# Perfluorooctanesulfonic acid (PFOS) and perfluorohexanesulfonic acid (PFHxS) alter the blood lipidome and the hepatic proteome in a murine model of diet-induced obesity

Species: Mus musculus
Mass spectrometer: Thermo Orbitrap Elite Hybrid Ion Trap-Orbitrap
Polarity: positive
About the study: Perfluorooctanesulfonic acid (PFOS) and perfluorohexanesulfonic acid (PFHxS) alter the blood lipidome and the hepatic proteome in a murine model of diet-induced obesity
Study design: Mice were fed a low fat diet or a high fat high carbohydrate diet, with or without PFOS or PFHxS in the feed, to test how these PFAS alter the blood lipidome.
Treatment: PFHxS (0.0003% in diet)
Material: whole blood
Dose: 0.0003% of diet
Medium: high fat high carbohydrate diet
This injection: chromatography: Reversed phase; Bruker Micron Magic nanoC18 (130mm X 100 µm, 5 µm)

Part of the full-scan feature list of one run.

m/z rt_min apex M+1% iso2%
542.324 32.95 1.3e3 - -
544.118 32.95 1.1e3 - -
719.406 32.95 1.0e3 - -
736.433 32.95 9.2e2 - -
495.256 32.95 9.1e2 - -
591.358 32.95 8.3e2 - -
549.339 32.95 7.8e2 - -
507.066 32.95 6.7e2 - -
380.241 32.99 2.7e3 - -
451.303 32.99 2.2e3 - -
462.070 32.99 2.2e3 - -
426.177 32.99 1.8e3 - -
414.080 32.99 1.1e3 - -
390.081 32.99 1.0e3 - -
390.225 32.99 8.3e2 - -
526.293 32.99 7.7e2 - -
659.376 32.99 7.3e2 - -
440.088 33.01 4.7e3 34 -
505.334 33.01 3.2e3 26 -
385.183 33.01 1.3e3 - -
358.259 33.01 1.2e3 - -
500.379 33.01 1.0e3 - -
543.117 33.04 3.1e3 - -
493.277 33.04 1.5e3 - -
667.366 33.04 1.5e3 - -
517.277 33.04 1.4e3 - -
477.034 33.04 1.0e3 - -
531.293 33.04 9.8e2 - -
392.233 33.04 8.6e2 - -
463.266 33.06 1.8e3 - -
381.131 33.06 1.5e3 - -
471.131 33.06 1.2e3 - -
566.071 33.06 9.4e2 - -
464.306 33.06 8.3e2 - -
401.000 33.06 8.2e2 - -
480.301 33.06 7.2e2 - -
666.926 33.06 6.7e2 - -
577.334 33.10 1.8e3 - -
485.288 33.10 1.4e3 - -
374.085 33.10 1.2e3 - -
